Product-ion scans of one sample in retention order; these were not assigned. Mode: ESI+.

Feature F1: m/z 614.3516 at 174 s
{"peak_mz": [115.054, 147.068, 153.019, 161.059, 165.024, 267.170, 303.088, 304.090, 413.124, 431.138, 465.137, 522.352, 566.756, 614.345], "rel": [16, 27, 26, 20, 16, 18, 60, 16, 20, 25, 20, 18, 18, 100]}

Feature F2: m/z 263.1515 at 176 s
{"peak_mz": [97.103, 125.095, 128.061, 171.100, 173.059, 189.112, 205.083, 207.100, 227.127, 227.158, 228.130, 229.139, 245.140, 261.117], "rel": [16, 49, 15, 37, 16, 38, 25, 14, 100, 29, 21, 14, 93, 18]}

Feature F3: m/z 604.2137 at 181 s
{"peak_mz": [137.062, 173.060, 190.063, 205.088, 217.079, 227.060, 245.070, 307.152, 337.126, 401.156, 413.275, 415.163, 417.168, 604.207], "rel": [23, 22, 24, 44, 21, 38, 32, 22, 22, 23, 20, 67, 20, 100]}

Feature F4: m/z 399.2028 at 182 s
{"peak_mz": [107.087, 123.045, 168.108, 172.034, 199.121, 201.138, 211.094, 212.100, 216.035, 218.094, 252.127, 276.214, 383.160, 397.194], "rel": [8, 8, 9, 7, 8, 8, 100, 28, 13, 8, 8, 11, 20, 11]}

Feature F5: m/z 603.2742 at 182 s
{"peak_mz": [145.064, 171.032, 191.035, 209.047, 210.050, 227.060, 245.071, 263.080, 264.081, 395.199, 415.166, 416.171, 417.169, 433.171], "rel": [8, 7, 8, 20, 7, 36, 56, 29, 11, 7, 100, 15, 9, 11]}

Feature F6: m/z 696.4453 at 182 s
{"peak_mz": [133.083, 151.041, 165.078, 177.109, 221.134, 245.068, 331.105, 354.210, 379.158, 415.171, 679.413, 680.422, 693.269, 696.441], "rel": [7, 8, 6, 6, 10, 8, 7, 7, 7, 7, 21, 21, 8, 100]}

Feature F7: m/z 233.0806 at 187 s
{"peak_mz": [103.078, 129.023, 133.102, 141.088, 146.967, 149.099, 157.097, 174.100, 177.101, 201.070, 213.068, 219.144, 231.099, 233.078], "rel": [4, 5, 5, 4, 4, 5, 4, 5, 5, 9, 5, 5, 6, 100]}

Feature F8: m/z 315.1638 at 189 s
{"peak_mz": [105.032, 105.069, 107.049, 108.053, 114.094, 115.052, 133.066, 149.059, 177.094, 191.106, 256.060, 279.125, 295.144, 315.163], "rel": [14, 17, 100, 13, 10, 9, 57, 15, 19, 27, 10, 14, 14, 11]}

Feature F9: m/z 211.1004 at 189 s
{"peak_mz": [105.034, 105.068, 106.037, 135.114, 148.884, 149.060, 149.094, 150.063, 151.073, 167.976, 181.086, 191.139, 195.098, 200.090], "rel": [30, 3, 4, 3, 2, 100, 3, 17, 4, 3, 3, 2, 3, 2]}

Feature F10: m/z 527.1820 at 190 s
{"peak_mz": [153.055, 181.050, 182.054, 185.081, 186.087, 189.055, 199.060, 233.081, 237.103, 319.150, 320.163, 325.088, 343.104, 380.053], "rel": [14, 100, 17, 17, 7, 7, 19, 8, 7, 9, 9, 18, 29, 7]}

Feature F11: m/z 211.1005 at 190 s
{"peak_mz": [93.071, 105.034, 106.037, 107.087, 123.079, 133.100, 140.048, 148.053, 149.060, 150.064, 160.986, 165.154, 209.102, 211.102], "rel": [3, 30, 9, 3, 3, 3, 3, 4, 100, 20, 4, 3, 3, 3]}

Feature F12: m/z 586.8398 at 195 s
{"peak_mz": [327.149, 393.198, 437.237, 545.532, 567.320, 575.839, 576.345, 576.834, 578.318, 578.817, 579.323, 584.361, 584.861, 586.834], "rel": [22, 19, 27, 17, 24, 39, 18, 23, 98, 25, 33, 29, 24, 100]}

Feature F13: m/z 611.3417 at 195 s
{"peak_mz": [205.082, 299.146, 306.171, 313.095, 351.211, 365.192, 437.748, 481.269, 600.326, 602.342, 608.848, 609.192, 609.250, 609.350], "rel": [23, 24, 24, 51, 25, 32, 23, 29, 55, 23, 72, 28, 32, 100]}

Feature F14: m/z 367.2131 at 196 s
{"peak_mz": [121.063, 166.119, 171.034, 181.092, 234.082, 251.126, 265.140, 293.135, 309.166, 323.154, 365.134, 365.192, 365.229, 367.208], "rel": [10, 7, 6, 8, 10, 18, 13, 7, 22, 8, 39, 26, 12, 100]}

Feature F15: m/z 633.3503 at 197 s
{"peak_mz": [216.129, 349.185, 393.202, 481.263, 622.354, 622.851, 623.347, 623.874, 630.332, 630.862, 631.248, 631.359, 631.847, 633.342], "rel": [11, 14, 22, 12, 22, 17, 19, 12, 16, 32, 13, 41, 18, 100]}

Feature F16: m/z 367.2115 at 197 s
{"peak_mz": [141.128, 179.064, 197.115, 207.099, 251.125, 252.125, 263.084, 291.156, 294.140, 309.170, 349.174, 365.140, 365.191, 367.207], "rel": [8, 8, 8, 8, 47, 8, 8, 10, 9, 14, 12, 46, 25, 100]}

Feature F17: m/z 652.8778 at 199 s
{"peak_mz": [133.081, 251.168, 349.181, 393.204, 409.178, 463.278, 481.255, 525.278, 641.875, 642.373, 642.892, 644.862, 650.397, 650.896], "rel": [42, 37, 40, 44, 48, 35, 44, 58, 68, 94, 48, 70, 46, 100]}

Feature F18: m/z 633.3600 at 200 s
{"peak_mz": [284.170, 315.233, 354.187, 367.212, 479.653, 481.258, 481.288, 621.888, 622.349, 622.851, 623.345, 623.739, 630.857, 631.353], "rel": [14, 14, 16, 14, 15, 17, 19, 19, 27, 40, 17, 15, 98, 100]}

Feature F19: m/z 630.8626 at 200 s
{"peak_mz": [92.054, 133.088, 335.175, 365.148, 376.225, 379.212, 437.234, 481.275, 619.873, 620.373, 622.344, 628.377, 628.887, 630.865], "rel": [12, 32, 12, 15, 13, 13, 15, 12, 13, 15, 18, 75, 31, 100]}

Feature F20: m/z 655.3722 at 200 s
{"peak_mz": [133.087, 207.097, 351.209, 393.212, 481.262, 503.298, 559.302, 644.359, 644.864, 652.330, 652.874, 653.196, 653.379, 653.673], "rel": [23, 23, 25, 26, 24, 24, 24, 46, 21, 35, 82, 24, 100, 22]}

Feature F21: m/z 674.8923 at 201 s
{"peak_mz": [123.086, 181.048, 287.141, 313.164, 375.204, 437.232, 655.912, 663.908, 664.399, 666.886, 667.359, 672.413, 672.913, 674.888], "rel": [18, 34, 22, 22, 19, 29, 21, 22, 41, 30, 25, 28, 28, 100]}

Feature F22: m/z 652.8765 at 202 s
{"peak_mz": [133.086, 177.111, 337.106, 437.235, 574.573, 630.332, 633.867, 641.880, 642.370, 644.365, 644.835, 650.397, 650.897, 652.871], "rel": [27, 17, 17, 12, 11, 11, 16, 14, 35, 25, 15, 40, 40, 100]}

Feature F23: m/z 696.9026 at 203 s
{"peak_mz": [133.085, 177.109, 217.114, 261.129, 287.163, 633.344, 677.886, 679.145, 685.897, 686.393, 688.393, 694.422, 694.921, 696.893], "rel": [25, 11, 18, 13, 11, 10, 11, 13, 19, 14, 11, 60, 32, 100]}

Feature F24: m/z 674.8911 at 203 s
{"peak_mz": [151.038, 155.069, 181.051, 199.061, 313.092, 343.099, 663.895, 664.398, 666.373, 666.874, 672.401, 672.859, 672.913, 674.885], "rel": [30, 12, 25, 15, 12, 14, 17, 15, 23, 13, 22, 15, 37, 100]}

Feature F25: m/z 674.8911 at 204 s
{"peak_mz": [95.048, 133.084, 151.039, 181.049, 261.135, 309.118, 313.089, 343.103, 437.229, 663.894, 664.406, 672.409, 672.909, 674.882], "rel": [16, 27, 25, 34, 15, 15, 27, 25, 16, 20, 24, 29, 28, 100]}

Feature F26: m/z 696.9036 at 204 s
{"peak_mz": [133.086, 155.068, 210.092, 267.052, 283.174, 305.161, 323.147, 426.240, 629.248, 645.364, 688.400, 694.420, 694.922, 696.903], "rel": [14, 16, 13, 14, 17, 13, 16, 15, 15, 13, 22, 73, 44, 100]}

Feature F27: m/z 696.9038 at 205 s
{"peak_mz": [133.085, 134.092, 310.167, 349.182, 371.160, 375.204, 481.268, 686.416, 687.429, 688.391, 688.896, 694.420, 694.922, 696.901], "rel": [9, 6, 7, 20, 8, 9, 8, 10, 9, 7, 15, 31, 30, 100]}

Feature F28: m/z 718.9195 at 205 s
{"peak_mz": [181.052, 191.126, 343.101, 437.233, 525.290, 607.143, 673.234, 693.829, 707.921, 708.416, 710.892, 716.447, 716.933, 718.914], "rel": [32, 23, 64, 25, 28, 22, 25, 23, 30, 23, 27, 76, 38, 100]}

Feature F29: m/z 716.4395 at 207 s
{"peak_mz": [95.048, 181.047, 228.140, 233.085, 295.106, 308.119, 385.233, 437.233, 454.007, 479.118, 481.261, 707.916, 713.208, 716.436], "rel": [35, 51, 26, 38, 26, 23, 30, 30, 24, 27, 24, 48, 27, 100]}

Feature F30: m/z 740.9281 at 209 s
{"peak_mz": [133.085, 177.110, 269.057, 349.193, 393.214, 404.235, 437.237, 526.295, 729.929, 732.406, 738.451, 738.946, 739.221, 740.927], "rel": [24, 22, 19, 19, 24, 19, 19, 22, 41, 47, 71, 79, 53, 100]}

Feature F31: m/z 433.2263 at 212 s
{"peak_mz": [107.050, 131.049, 133.063, 144.055, 159.077, 171.080, 173.096, 187.112, 307.168, 308.170, 349.180, 350.183, 361.179, 362.179], "rel": [29, 13, 7, 6, 7, 10, 7, 21, 100, 20, 20, 14, 17, 11]}

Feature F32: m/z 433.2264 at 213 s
{"peak_mz": [107.050, 121.064, 131.048, 133.049, 173.098, 187.113, 188.113, 189.128, 213.129, 307.170, 308.172, 319.161, 349.183, 361.180], "rel": [15, 11, 17, 11, 9, 17, 10, 10, 13, 100, 38, 12, 19, 36]}

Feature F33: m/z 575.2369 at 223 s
{"peak_mz": [89.061, 131.059, 135.086, 155.080, 177.110, 197.056, 208.146, 223.070, 299.110, 300.118, 355.877, 455.168, 483.240, 561.157], "rel": [9, 10, 8, 9, 13, 9, 9, 8, 100, 14, 9, 9, 9, 9]}

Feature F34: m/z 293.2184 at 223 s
{"peak_mz": [115.056, 139.013, 157.049, 158.052, 160.066, 175.148, 181.118, 203.091, 225.091, 228.155, 230.120, 232.112, 273.156, 283.166], "rel": [8, 9, 100, 20, 10, 8, 8, 39, 9, 9, 8, 8, 8, 9]}

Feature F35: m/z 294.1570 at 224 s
{"peak_mz": [99.080, 107.086, 115.040, 115.056, 157.049, 185.052, 190.080, 203.092, 211.074, 231.091, 237.091, 249.064, 277.174, 279.138], "rel": [20, 10, 16, 13, 100, 14, 14, 70, 9, 11, 11, 11, 12, 32]}

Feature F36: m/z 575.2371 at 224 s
{"peak_mz": [133.085, 155.087, 166.088, 177.110, 178.113, 192.029, 199.128, 227.105, 269.149, 299.110, 300.111, 343.666, 530.814, 572.645], "rel": [12, 7, 17, 15, 10, 8, 10, 8, 8, 100, 15, 8, 8, 11]}

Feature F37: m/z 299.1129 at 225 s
{"peak_mz": [152.058, 181.064, 185.151, 202.081, 211.060, 213.094, 237.092, 238.093, 257.246, 275.255, 279.138, 280.139, 297.148, 299.110], "rel": [4, 5, 3, 3, 5, 3, 6, 3, 16, 4, 12, 5, 19, 100]}

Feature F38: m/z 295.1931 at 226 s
{"peak_mz": [157.049, 158.975, 189.065, 190.080, 197.062, 199.070, 203.092, 215.088, 223.076, 237.093, 255.009, 261.125, 279.137, 293.174], "rel": [88, 35, 50, 40, 58, 39, 50, 41, 61, 56, 56, 54, 100, 81]}

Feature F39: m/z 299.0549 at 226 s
{"peak_mz": [122.998, 158.977, 160.974, 174.991, 176.038, 200.986, 201.993, 202.985, 255.009, 257.005, 257.247, 275.262, 297.056, 299.053], "rel": [5, 17, 13, 4, 4, 8, 4, 7, 9, 11, 5, 5, 96, 100]}

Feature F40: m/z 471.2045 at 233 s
{"peak_mz": [107.047, 147.040, 179.081, 181.102, 201.090, 206.117, 207.077, 235.075, 252.084, 309.147, 310.154, 455.491, 469.237, 469.270], "rel": [8, 7, 7, 5, 6, 5, 8, 12, 8, 100, 20, 5, 7, 14]}

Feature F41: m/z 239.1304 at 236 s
{"peak_mz": [105.034, 106.037, 109.105, 111.109, 123.113, 125.097, 133.100, 163.075, 164.079, 199.166, 210.077, 219.153, 220.142, 237.112], "rel": [54, 7, 6, 4, 5, 4, 4, 100, 10, 4, 4, 9, 6, 12]}

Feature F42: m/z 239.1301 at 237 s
{"peak_mz": [105.033, 106.038, 163.076, 164.078, 219.149, 237.112], "rel": [52, 2, 100, 20, 3, 2]}

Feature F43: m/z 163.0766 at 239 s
{"peak_mz": [91.055, 98.980, 105.034, 106.036, 115.003, 119.037, 122.969, 123.966, 133.065, 143.998, 147.119, 161.063, 163.075], "rel": [6, 5, 100, 13, 6, 5, 6, 4, 6, 5, 6, 6, 74]}

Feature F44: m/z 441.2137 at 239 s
{"peak_mz": [97.102, 117.093, 131.109, 165.088, 211.099, 215.130, 223.168, 267.124, 404.227, 409.191, 438.172, 438.307, 439.230, 441.210], "rel": [8, 7, 7, 7, 8, 7, 6, 7, 7, 7, 8, 7, 10, 100]}

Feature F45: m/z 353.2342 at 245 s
{"peak_mz": [115.049, 119.085, 121.039, 139.153, 159.117, 181.116, 233.116, 236.164, 251.073, 263.177, 271.040, 333.191, 351.214, 353.231], "rel": [7, 7, 7, 7, 8, 7, 8, 8, 10, 7, 8, 11, 41, 100]}

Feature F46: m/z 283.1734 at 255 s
{"peak_mz": [107.049, 108.054, 115.056, 119.048, 121.068, 133.064, 138.023, 147.085, 168.028, 171.083, 189.126, 201.186, 243.227, 283.172], "rel": [100, 13, 6, 7, 6, 11, 6, 9, 6, 7, 19, 6, 6, 13]}

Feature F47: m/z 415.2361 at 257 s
{"peak_mz": [143.048, 153.090, 171.100, 189.110, 209.122, 211.133, 227.128, 245.148, 264.113, 269.165, 397.221, 398.226, 413.281, 415.233], "rel": [4, 6, 22, 13, 5, 5, 34, 5, 4, 4, 12, 8, 4, 100]}

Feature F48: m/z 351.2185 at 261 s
{"peak_mz": [111.010, 127.070, 145.100, 154.118, 161.145, 175.148, 181.051, 195.096, 241.118, 251.124, 295.092, 330.092, 349.203, 351.215], "rel": [8, 8, 8, 8, 7, 8, 7, 7, 9, 8, 8, 8, 20, 100]}

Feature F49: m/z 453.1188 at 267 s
{"peak_mz": [149.098, 159.099, 169.089, 246.064, 296.169, 303.183, 315.071, 315.173, 324.177, 356.177, 423.065, 438.092, 451.263, 453.116], "rel": [7, 6, 6, 8, 6, 7, 7, 6, 6, 6, 8, 8, 15, 100]}

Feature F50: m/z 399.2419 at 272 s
{"peak_mz": [125.095, 153.015, 175.151, 193.152, 257.042, 269.093, 271.054, 272.063, 280.039, 299.060, 327.086, 369.106, 371.069, 383.288], "rel": [56, 52, 52, 52, 54, 56, 85, 100, 85, 54, 80, 54, 54, 80]}

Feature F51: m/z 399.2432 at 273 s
{"peak_mz": [101.057, 153.022, 165.054, 240.229, 280.038, 287.058, 296.062, 315.048, 325.068, 343.084, 354.069, 357.061, 373.091, 399.238], "rel": [63, 57, 54, 65, 72, 72, 67, 61, 61, 80, 59, 57, 98, 100]}

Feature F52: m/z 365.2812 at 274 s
{"peak_mz": [126.052, 167.066, 205.116, 240.233, 262.214, 263.215, 307.272, 308.279, 318.251, 349.212, 349.263, 362.771, 363.250, 365.278], "rel": [9, 1, 1, 3, 14, 3, 18, 2, 2, 1, 2, 3, 3, 100]}

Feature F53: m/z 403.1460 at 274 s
{"peak_mz": [241.063, 256.076, 259.062, 267.065, 270.245, 273.041, 287.054, 296.068, 315.050, 315.085, 328.098, 330.068, 343.076, 357.068], "rel": [62, 54, 82, 63, 98, 57, 58, 69, 89, 88, 55, 78, 100, 68]}

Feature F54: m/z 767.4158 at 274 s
{"peak_mz": [105.072, 133.086, 161.134, 240.232, 262.217, 307.273, 327.130, 343.296, 365.274, 366.279, 367.277, 408.250, 440.222, 559.330], "rel": [14, 8, 8, 31, 24, 14, 8, 8, 100, 38, 12, 9, 8, 8]}

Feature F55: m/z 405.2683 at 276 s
{"peak_mz": [183.030, 211.024, 241.052, 258.054, 259.057, 301.073, 311.051, 315.051, 329.061, 330.069, 373.093, 374.094, 388.113, 403.139], "rel": [12, 12, 5, 4, 5, 5, 5, 7, 4, 4, 14, 4, 8, 100]}

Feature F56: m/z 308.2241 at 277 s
{"peak_mz": [103.056, 123.093, 125.097, 131.080, 133.102, 143.106, 156.102, 161.099, 163.117, 203.065, 205.170, 234.176, 302.176, 308.222], "rel": [9, 8, 10, 8, 9, 9, 8, 8, 9, 10, 11, 8, 10, 100]}

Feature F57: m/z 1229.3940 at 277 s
{"peak_mz": [131.080, 167.104, 395.073, 396.075, 410.097, 411.102, 412.106, 425.122, 426.124, 426.232, 427.133, 827.248, 828.257, 829.252], "rel": [3, 2, 27, 13, 20, 7, 3, 100, 28, 3, 8, 38, 16, 8]}

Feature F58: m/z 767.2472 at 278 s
{"peak_mz": [191.148, 211.107, 263.171, 335.053, 350.079, 363.186, 363.245, 365.098, 366.101, 395.074, 396.078, 413.093, 425.119, 426.121], "rel": [8, 7, 8, 20, 10, 8, 9, 88, 15, 32, 13, 9, 100, 16]}

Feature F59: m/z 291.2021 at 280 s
{"peak_mz": [109.102, 111.117, 163.074, 189.168, 191.179, 193.121, 245.194, 248.001, 273.188, 274.193, 275.193, 288.287, 289.186, 289.293], "rel": [6, 6, 8, 6, 8, 9, 7, 7, 100, 15, 10, 9, 6, 14]}

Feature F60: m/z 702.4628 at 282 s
{"peak_mz": [102.071, 248.246, 250.251, 261.233, 262.248, 278.245, 280.264, 281.268, 298.273, 299.276, 316.285, 317.288, 387.190, 487.255], "rel": [7, 9, 21, 8, 8, 12, 49, 12, 33, 15, 100, 35, 7, 7]}

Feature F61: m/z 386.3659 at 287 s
{"peak_mz": [98.038, 109.104, 159.022, 159.112, 163.109, 184.074, 191.132, 198.188, 214.032, 245.074, 247.173, 259.168, 332.227, 386.363], "rel": [8, 10, 8, 10, 8, 9, 8, 8, 9, 8, 8, 9, 11, 100]}

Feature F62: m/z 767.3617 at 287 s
{"peak_mz": [295.147, 333.162, 333.202, 335.220, 336.221, 337.103, 337.233, 397.100, 425.083, 455.130, 456.127, 517.306, 655.749, 765.380], "rel": [8, 9, 29, 100, 23, 22, 12, 8, 8, 33, 9, 11, 10, 9]}

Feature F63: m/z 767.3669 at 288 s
{"peak_mz": [110.070, 171.122, 288.282, 308.192, 333.160, 335.220, 336.220, 337.102, 378.225, 391.210, 423.134, 425.084, 426.248, 455.133], "rel": [6, 6, 12, 6, 6, 100, 18, 9, 7, 6, 6, 7, 7, 23]}

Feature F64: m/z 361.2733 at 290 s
{"peak_mz": [105.032, 115.087, 123.123, 141.130, 163.075, 164.083, 185.116, 203.108, 226.216, 227.221, 233.098, 306.157, 343.165, 359.214], "rel": [6, 5, 5, 5, 17, 5, 5, 5, 100, 19, 5, 5, 5, 5]}

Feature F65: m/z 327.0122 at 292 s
{"peak_mz": [98.984, 137.137, 174.991, 175.997, 176.987, 219.173, 249.262, 250.996, 252.995, 267.268, 285.279, 303.283, 315.168, 324.324], "rel": [100, 5, 51, 9, 13, 6, 8, 11, 12, 6, 36, 13, 7, 6]}

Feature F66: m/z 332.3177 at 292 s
{"peak_mz": [98.984, 116.075, 123.115, 145.100, 155.104, 173.122, 174.991, 176.988, 192.125, 233.043, 240.181, 279.231, 294.285, 332.315], "rel": [19, 8, 8, 8, 7, 8, 9, 13, 7, 7, 7, 15, 8, 100]}

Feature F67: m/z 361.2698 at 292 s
{"peak_mz": [116.068, 133.095, 133.995, 155.107, 161.097, 163.075, 179.089, 226.216, 227.222, 254.227, 296.186, 301.208, 307.264, 359.229], "rel": [14, 9, 8, 11, 9, 29, 9, 100, 23, 10, 9, 9, 8, 15]}

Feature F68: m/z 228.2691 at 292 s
{"peak_mz": [110.103, 115.056, 117.138, 127.077, 149.052, 163.941, 181.957, 186.955, 189.122, 194.067, 195.066, 204.965, 226.210, 228.268], "rel": [21, 20, 20, 22, 25, 23, 21, 33, 21, 22, 24, 24, 35, 100]}

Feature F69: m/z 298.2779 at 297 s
{"peak_mz": [111.115, 131.049, 135.082, 173.152, 233.226, 239.162, 239.235, 250.255, 253.255, 257.246, 275.253, 277.272, 280.264, 281.266], "rel": [10, 19, 10, 10, 17, 36, 10, 12, 9, 21, 14, 10, 100, 17]}

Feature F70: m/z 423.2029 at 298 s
{"peak_mz": [111.042, 157.123, 179.000, 215.165, 237.137, 261.108, 273.199, 323.171, 365.098, 374.315, 386.355, 407.296, 407.343, 423.199], "rel": [5, 28, 6, 11, 5, 7, 6, 6, 6, 5, 6, 12, 7, 100]}

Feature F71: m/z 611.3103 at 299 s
{"peak_mz": [117.074, 123.044, 127.079, 162.105, 172.117, 210.170, 217.200, 229.084, 251.168, 281.146, 408.178, 421.884, 597.307, 609.365], "rel": [84, 77, 74, 74, 77, 71, 81, 77, 71, 81, 74, 90, 74, 100]}

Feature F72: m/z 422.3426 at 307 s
{"peak_mz": [102.091, 121.107, 129.096, 161.089, 201.104, 361.219, 373.273, 386.352, 386.375, 395.074, 410.099, 419.201, 420.346, 422.339], "rel": [6, 6, 8, 6, 7, 6, 7, 8, 8, 8, 9, 6, 6, 100]}

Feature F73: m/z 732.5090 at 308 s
{"peak_mz": [120.103, 264.270, 282.276, 283.280, 300.294, 301.289, 316.321, 317.324, 318.299, 319.303, 320.309, 393.314, 415.214, 437.193], "rel": [4, 5, 8, 4, 4, 4, 36, 10, 100, 39, 7, 5, 4, 8]}

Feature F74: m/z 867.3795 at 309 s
{"peak_mz": [268.264, 269.268, 393.300, 394.317, 437.192, 438.195, 451.272, 453.168, 453.245, 454.171, 454.351, 455.168, 475.227, 515.992], "rel": [5, 3, 6, 5, 8, 3, 6, 100, 3, 26, 5, 13, 3, 3]}

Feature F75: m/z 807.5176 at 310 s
{"peak_mz": [125.095, 126.054, 221.129, 268.262, 273.120, 290.249, 317.330, 335.302, 371.279, 393.310, 394.311, 415.208, 437.192, 438.200], "rel": [7, 8, 6, 11, 7, 13, 7, 29, 7, 100, 28, 9, 19, 7]}

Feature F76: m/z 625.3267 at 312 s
{"peak_mz": [107.082, 125.004, 183.117, 227.129, 229.128, 262.156, 283.092, 423.294, 433.254, 514.303, 570.354, 587.376, 623.382, 625.318], "rel": [6, 7, 6, 6, 6, 7, 7, 6, 7, 7, 7, 7, 6, 100]}

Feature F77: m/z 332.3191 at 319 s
{"peak_mz": [105.033, 106.037, 121.102, 149.060, 150.063, 151.065, 233.228, 279.271, 296.295, 297.294, 299.257, 314.307, 315.310, 332.315], "rel": [18, 3, 2, 100, 13, 3, 3, 3, 8, 5, 4, 11, 3, 27]}

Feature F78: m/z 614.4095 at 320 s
{"peak_mz": [109.104, 180.098, 252.269, 282.278, 283.282, 290.835, 299.110, 300.189, 300.288, 301.291, 337.105, 344.068, 462.066, 611.271], "rel": [9, 8, 10, 97, 22, 9, 11, 8, 100, 35, 26, 8, 10, 10]}

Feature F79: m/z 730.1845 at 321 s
{"peak_mz": [105.034, 149.060, 178.998, 197.013, 203.000, 313.143, 327.048, 337.105, 353.196, 416.066, 417.068, 434.074, 435.081, 730.186], "rel": [17, 24, 12, 18, 10, 12, 13, 16, 10, 93, 33, 100, 23, 14]}

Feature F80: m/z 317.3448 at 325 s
{"peak_mz": [93.071, 105.034, 149.060, 150.062, 153.091, 179.145, 179.173, 193.160, 218.094, 225.180, 267.150, 275.208, 280.258, 298.312], "rel": [4, 25, 100, 12, 4, 4, 7, 6, 4, 4, 5, 4, 4, 9]}

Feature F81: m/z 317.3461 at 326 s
{"peak_mz": [91.055, 105.034, 106.036, 138.098, 141.127, 149.061, 151.156, 183.144, 202.126, 223.102, 226.219, 263.237, 295.120, 301.218], "rel": [12, 35, 18, 15, 16, 100, 14, 13, 12, 12, 12, 16, 15, 12]}

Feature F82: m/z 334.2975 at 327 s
{"peak_mz": [105.034, 106.041, 120.091, 123.120, 149.060, 161.142, 185.165, 197.167, 227.126, 229.114, 286.263, 317.235, 332.188, 332.315], "rel": [39, 12, 10, 12, 100, 12, 12, 13, 11, 11, 12, 12, 11, 32]}

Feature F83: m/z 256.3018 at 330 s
{"peak_mz": [119.089, 123.113, 126.006, 131.107, 153.165, 163.074, 175.075, 191.063, 223.917, 240.230, 241.214, 242.228, 254.247, 256.301], "rel": [8, 7, 8, 7, 8, 8, 7, 8, 10, 7, 7, 9, 14, 100]}

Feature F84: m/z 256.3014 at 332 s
{"peak_mz": [97.100, 109.104, 121.100, 123.119, 125.133, 133.081, 135.119, 141.123, 170.058, 203.182, 211.199, 237.223, 239.144, 256.299], "rel": [4, 4, 6, 4, 6, 4, 5, 4, 4, 5, 4, 5, 4, 100]}

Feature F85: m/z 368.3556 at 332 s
{"peak_mz": [120.111, 149.139, 159.115, 161.099, 187.140, 209.126, 223.209, 245.223, 249.137, 268.264, 331.239, 361.155, 366.265, 368.351], "rel": [7, 7, 8, 8, 6, 6, 7, 8, 6, 14, 7, 7, 7, 100]}

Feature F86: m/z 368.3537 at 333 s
{"peak_mz": [103.056, 105.072, 129.065, 130.050, 135.054, 147.075, 147.119, 159.978, 167.105, 244.206, 343.136, 366.135, 366.349, 368.353], "rel": [5, 4, 5, 10, 4, 10, 5, 5, 4, 4, 6, 8, 4, 100]}

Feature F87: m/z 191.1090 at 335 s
{"peak_mz": [93.069, 105.069, 107.048, 115.055, 117.068, 135.080, 135.115, 136.080, 145.102, 147.049, 147.075, 169.035, 173.097, 191.106], "rel": [7, 7, 15, 7, 11, 12, 7, 8, 6, 6, 15, 7, 7, 100]}

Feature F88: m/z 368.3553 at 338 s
{"peak_mz": [117.091, 129.028, 147.119, 171.010, 179.141, 191.143, 228.110, 228.964, 235.203, 239.137, 282.271, 285.257, 366.137, 368.351], "rel": [6, 5, 5, 6, 6, 5, 5, 5, 5, 5, 10, 6, 5, 100]}

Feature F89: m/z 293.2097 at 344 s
{"peak_mz": [125.102, 133.106, 149.020, 157.152, 161.056, 165.086, 165.137, 193.118, 194.946, 201.104, 224.783, 275.160, 275.193, 291.194], "rel": [46, 41, 41, 43, 44, 52, 39, 41, 48, 41, 39, 41, 56, 100]}

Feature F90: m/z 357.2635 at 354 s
{"peak_mz": [91.057, 105.034, 135.116, 162.939, 163.076, 164.079, 226.187, 277.222, 293.258, 304.847, 355.149, 355.278, 357.260], "rel": [2, 36, 2, 2, 100, 5, 2, 2, 3, 2, 3, 4, 15]}

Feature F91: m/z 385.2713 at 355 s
{"peak_mz": [135.079, 138.092, 139.096, 152.055, 169.048, 173.110, 184.014, 196.094, 197.097, 198.090, 248.174, 254.250, 347.221, 349.325], "rel": [12, 26, 11, 12, 13, 12, 12, 100, 25, 18, 11, 16, 13, 11]}

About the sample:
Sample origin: Homo sapiens
Acquired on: maXis
This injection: material: skin swab
Study: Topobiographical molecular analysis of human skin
